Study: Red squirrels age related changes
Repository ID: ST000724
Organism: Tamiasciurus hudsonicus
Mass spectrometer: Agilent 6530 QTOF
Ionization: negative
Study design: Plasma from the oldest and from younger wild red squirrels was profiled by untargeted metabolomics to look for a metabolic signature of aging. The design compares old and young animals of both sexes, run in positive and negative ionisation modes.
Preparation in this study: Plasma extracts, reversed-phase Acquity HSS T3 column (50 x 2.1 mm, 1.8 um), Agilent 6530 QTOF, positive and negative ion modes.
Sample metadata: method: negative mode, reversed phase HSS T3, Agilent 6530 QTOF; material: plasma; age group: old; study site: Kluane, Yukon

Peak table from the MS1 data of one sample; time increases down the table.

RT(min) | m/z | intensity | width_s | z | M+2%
2.52 | 344.134 | 7.0e3 | 8 | 1 | -
2.52 | 419.047 | 2.1e3 | 7 | - | -
2.52 | 290.019 | 2.0e3 | 11 | - | -
2.53 | 224.028 | 3.7e3 | 9 | - | -
2.53 | 284.018 | 3.4e3 | 10 | - | -
2.53 | 422.155 | 2.9e3 | 5 | 1 | -
2.53 | 303.079 | 2.0e3 | 6 | - | -
2.54 | 357.084 | 1.9e3 | 5 | - | -
2.54 | 309.011 | 1.9e3 | 6 | - | -
2.55 | 538.193 | 2.8e3 | 7 | 1 | -
2.55 | 245.113 | 2.7e3 | 4 | - | -
2.56 | 191.014 | 1.1e4 | 4 | - | -
2.56 | 147.047 | 5.2e3 | 7 | 1 | -
2.56 | 419.119 | 5.1e3 | 8 | - | -
2.56 | 200.048 | 3.7e3 | 7 | 1 | 39
2.56 | 429.075 | 2.6e3 | 7 | - | -
2.56 | 548.148 | 2.2e3 | 6 | 1 | -
2.56 | 222.030 | 1.1e4 | 9 | 1 | -
2.56 | 260.059 | 4.9e3 | 9 | - | -
2.56 | 329.149 | 3.5e3 | 6 | 1 | -
2.56 | 413.104 | 3.0e3 | 8 | 1 | 10
2.56 | 143.035 | 2.1e3 | 4 | - | -
2.56 | 532.176 | 1.7e3 | 7 | 1 | -
2.57 | 246.992 | 6.4e3 | 6 | - | -
2.57 | 409.092 | 1.7e3 | 8 | - | -
2.58 | 237.065 | 3.9e3 | 10 | - | -
2.58 | 109.030 | 3.5e3 | 6 | - | -
2.59 | 294.034 | 2.3e3 | 4 | - | -
2.61 | 59.014 | 2.5e3 | 9 | - | -
2.61 | 343.068 | 4.2e3 | 4 | - | -
2.62 | 141.017 | 2.3e3 | 5 | - | -
2.63 | 144.066 | 4.8e3 | 14 | - | -
2.64 | 207.050 | 3.2e3 | 21 | - | -
2.65 | 129.019 | 2.8e3 | 9 | - | -
2.66 | 206.996 | 2.7e3 | 14 | - | -
2.69 | 261.008 | 3.7e3 | 9 | - | -
2.70 | 164.942 | 1.8e3 | 11 | - | -
2.70 | 265.128 | 1.7e3 | 5 | - | -
2.72 | 232.982 | 3.6e3 | 2 | - | -
2.72 | 274.003 | 3.3e3 | 21 | - | -
2.73 | 426.088 | 2.7e3 | 5 | 1 | 15
2.73 | 257.080 | 2.1e3 | 9 | - | -
2.74 | 267.108 | 9.0e3 | 8 | 1 | -
2.76 | 225.078 | 3.3e3 | 2 | - | -
2.77 | 178.977 | 1.8e3 | 19 | - | -
2.83 | 287.088 | 8.6e3 | 9 | - | -
2.83 | 277.060 | 7.1e3 | 10 | 1 | 32
2.83 | 294.059 | 4.2e3 | 11 | - | -
2.83 | 241.082 | 3.4e3 | 9 | - | -
2.84 | 473.199 | 5.7e3 | 5 | 1 | 16
2.84 | 304.083 | 5.2e3 | 10 | 1 | -
2.84 | 248.986 | 1.9e3 | 5 | - | -
2.85 | 334.065 | 2.6e3 | 10 | - | -
2.85 | 454.086 | 2.4e3 | 4 | - | -
2.85 | 165.040 | 1.6e3 | 47 | - | -
2.86 | 160.842 | 1.1e4 | 55 | 1 | 99
2.86 | 164.835 | 3.9e3 | 53 | - | -
2.86 | 257.819 | 3.1e3 | 19 | - | -
2.86 | 238.964 | 1.7e3 | 10 | - | -
2.87 | 230.997 | 1.6e3 | 7 | - | -
2.88 | 218.979 | 1.9e3 | 20 | - | -
2.89 | 87.045 | 3.2e3 | 6 | - | -
2.89 | 225.065 | 2.3e3 | 12 | - | -
2.89 | 309.109 | 2.0e3 | 4 | - | -
2.90 | 145.051 | 2.5e3 | 29 | - | -
2.91 | 190.928 | 1.6e3 | 59 | - | -
2.91 | 301.056 | 3.6e3 | 4 | 1 | -
2.91 | 329.086 | 2.8e3 | 4 | 1 | -
2.95 | 461.094 | 2.1e3 | 11 | 1 | -
2.97 | 373.114 | 1.9e3 | 5 | - | -
2.98 | 185.043 | 6.6e3 | 14 | - | -
2.98 | 73.030 | 3.5e3 | 4 | - | -
2.99 | 175.015 | 3.0e3 | 13 | - | -
3.01 | 195.034 | 2.4e3 | 5 | - | -
3.01 | 279.108 | 2.3e3 | 7 | - | -
3.01 | 229.069 | 2.1e3 | 9 | - | -
3.02 | 308.079 | 2.2e3 | 5 | - | -
3.02 | 313.086 | 2.1e3 | 8 | - | -
3.03 | 219.104 | 2.4e3 | 4 | - | -
3.04 | 158.081 | 2.1e3 | 5 | - | -
3.05 | 197.024 | 2.4e3 | 13 | - | -
3.06 | 207.051 | 4.4e3 | 55 | - | -
3.06 | 612.313 | 1.6e3 | 4 | 1 | -
3.07 | 225.071 | 2.0e3 | 5 | - | -
3.10 | 230.996 | 5.3e3 | 26 | - | -
3.10 | 343.067 | 2.2e3 | 15 | - | -
3.10 | 231.995 | 1.7e3 | 12 | - | -
3.11 | 194.046 | 3.1e3 | 5 | - | -
3.11 | 313.082 | 1.8e3 | 5 | - | -
3.14 | 205.108 | 1.8e3 | 9 | - | -
3.16 | 217.015 | 8.8e3 | 2 | - | -
3.21 | 203.997 | 2.8e3 | 7 | - | -
3.21 | 167.032 | 1.8e3 | 10 | - | -
3.21 | 236.096 | 2.8e3 | 5 | - | -
3.21 | 213.039 | 1.7e3 | 7 | - | -
3.22 | 149.024 | 5.3e3 | 9 | 1 | -
3.24 | 225.061 | 1.8e3 | 20 | - | -
3.25 | 217.013 | 1.2e4 | 7 | - | -
3.26 | 302.034 | 9.4e3 | 11 | - | -
3.27 | 174.959 | 3.8e3 | 3 | - | -
3.29 | 332.046 | 1.7e3 | 5 | - | -
3.31 | 116.071 | 2.4e3 | 6 | - | -
3.31 | 159.077 | 2.6e3 | 6 | - | -
3.32 | 161.045 | 4.4e3 | 335 | - | -
3.33 | 382.100 | 5.2e3 | 6 | 1 | -
3.33 | 329.087 | 2.4e3 | 11 | - | -
3.35 | 313.090 | 4.7e3 | 8 | - | -
3.37 | 246.992 | 9.6e3 | 10 | - | -
3.38 | 254.080 | 1.2e4 | 4 | - | -
3.38 | 437.214 | 6.3e3 | 3 | 1 | -
3.38 | 276.063 | 4.0e3 | 5 | - | -
3.38 | 459.195 | 1.8e3 | 3 | - | -
3.39 | 286.090 | 7.0e3 | 7 | 1 | -
3.39 | 256.077 | 4.5e3 | 5 | - | -
3.39 | 343.977 | 3.8e3 | 4 | - | -
3.39 | 345.975 | 2.6e3 | 4 | - | -
3.39 | 380.942 | 1.8e3 | 5 | - | -
3.39 | 231.995 | 1.7e3 | 13 | - | -
3.40 | 378.945 | 2.2e3 | 4 | - | -
3.41 | 174.956 | 3.6e3 | 19 | - | -
3.41 | 342.969 | 2.2e3 | 4 | - | -
3.41 | 373.115 | 1.7e3 | 4 | - | -
3.41 | 313.059 | 3.9e3 | 4 | 1 | -
3.42 | 365.055 | 4.6e3 | 14 | - | -
3.43 | 255.822 | 3.8e3 | 8 | - | -
3.44 | 279.989 | 6.4e3 | 7 | 1 | 6
3.44 | 446.995 | 2.6e3 | 5 | 1 | 18
3.44 | 269.962 | 2.5e3 | 8 | - | -
3.45 | 176.038 | 8.7e3 | 9 | - | -
3.51 | 194.046 | 2.3e3 | 4 | - | -
3.51 | 185.043 | 3.6e3 | 15 | - | -
3.51 | 178.977 | 1.7e3 | 41 | - | -
3.52 | 175.014 | 2.1e3 | 10 | - | -
3.52 | 167.033 | 2.0e3 | 11 | - | -
3.53 | 197.024 | 1.8e3 | 19 | - | -
3.54 | 279.108 | 1.9e3 | 5 | - | -
3.55 | 339.073 | 3.3e3 | 4 | - | -
3.55 | 215.030 | 1.9e3 | 5 | - | -
3.56 | 249.037 | 2.0e3 | 7 | - | -
3.58 | 355.067 | 8.8e3 | 8 | 1 | -
3.60 | 343.067 | 4.2e3 | 5 | 1 | -
3.60 | 339.066 | 3.4e3 | 11 | 1 | 22
3.60 | 461.095 | 1.9e3 | 4 | - | -
3.61 | 187.060 | 2.1e3 | 7 | - | -
3.62 | 237.043 | 7.8e3 | 5 | - | -
3.62 | 217.020 | 6.2e3 | 8 | - | -
3.62 | 327.075 | 3.6e3 | 5 | - | -
3.62 | 289.095 | 2.8e3 | 4 | - | -
3.63 | 197.045 | 2.5e3 | 3 | - | -
3.63 | 489.110 | 2.4e3 | 8 | - | -
3.64 | 326.127 | 2.8e3 | 7 | - | -
3.64 | 300.074 | 2.5e3 | 7 | - | -
3.65 | 213.005 | 1.1e4 | 6 | - | -
3.65 | 303.070 | 6.5e3 | 6 | - | -
3.65 | 265.066 | 2.7e3 | 6 | - | -
3.65 | 438.074 | 2.6e3 | 7 | 1 | 39
3.65 | 262.035 | 2.4e3 | 3 | - | -
3.66 | 401.158 | 2.8e3 | 6 | 1 | 35
3.66 | 383.141 | 2.4e3 | 8 | 1 | -
3.66 | 275.047 | 2.2e3 | 8 | - | -
3.66 | 302.034 | 9.5e3 | 8 | - | -
3.66 | 230.997 | 5.6e3 | 9 | 1 | -
3.66 | 839.311 | 2.5e3 | 6 | 1 | -
3.66 | 497.139 | 2.4e3 | 9 | 1 | 61
3.66 | 301.067 | 2.1e3 | 9 | - | -
3.66 | 281.071 | 1.8e3 | 9 | - | -
3.67 | 191.020 | 1.2e4 | 6 | 1 | -
3.67 | 655.225 | 4.4e3 | 7 | 1 | 86
3.67 | 249.087 | 3.1e3 | 6 | 1 | 32
3.67 | 208.061 | 2.1e3 | 8 | - | -
3.68 | 395.111 | 9.2e3 | 5 | 1 | 33
3.68 | 189.076 | 4.5e3 | 4 | 1 | -
3.68 | 433.146 | 3.8e3 | 7 | - | -
3.68 | 841.306 | 3.2e3 | 5 | 1 | 59
3.68 | 491.122 | 2.7e3 | 7 | 1 | 51
3.68 | 649.209 | 2.6e3 | 6 | 1 | 96
3.68 | 116.052 | 2.4e3 | 7 | - | -
3.68 | 264.050 | 2.3e3 | 7 | - | -
3.68 | 328.073 | 2.0e3 | 5 | - | -
3.68 | 870.256 | 2.0e3 | 5 | 1 | 55
3.68 | 665.180 | 1.9e3 | 6 | 1 | 96
3.68 | 563.225 | 1.8e3 | 3 | 1 | -
3.68 | 868.264 | 1.7e3 | 5 | 1 | -
3.69 | 299.075 | 6.1e3 | 10 | - | -
3.69 | 243.048 | 3.3e3 | 7 | - | -
3.69 | 434.212 | 2.8e3 | 7 | - | -
3.69 | 487.113 | 2.4e3 | 8 | 1 | -
3.69 | 371.121 | 2.4e3 | 4 | 1 | 108
3.69 | 658.223 | 1.7e3 | 6 | - | -
3.70 | 263.037 | 8.9e3 | 8 | - | -
3.71 | 155.034 | 3.5e3 | 5 | - | -
3.71 | 385.140 | 3.0e3 | 7 | - | -
3.71 | 253.062 | 7.5e3 | 8 | - | -
3.71 | 307.098 | 2.6e3 | 3 | - | -
3.71 | 265.069 | 2.4e3 | 2 | - | -
3.72 | 247.029 | 3.9e3 | 7 | - | -
3.73 | 99.045 | 2.1e3 | 8 | - | -
3.73 | 243.044 | 2.0e3 | 4 | - | -
3.73 | 333.043 | 1.8e3 | 11 | - | -
3.75 | 382.101 | 5.5e3 | 4 | - | -
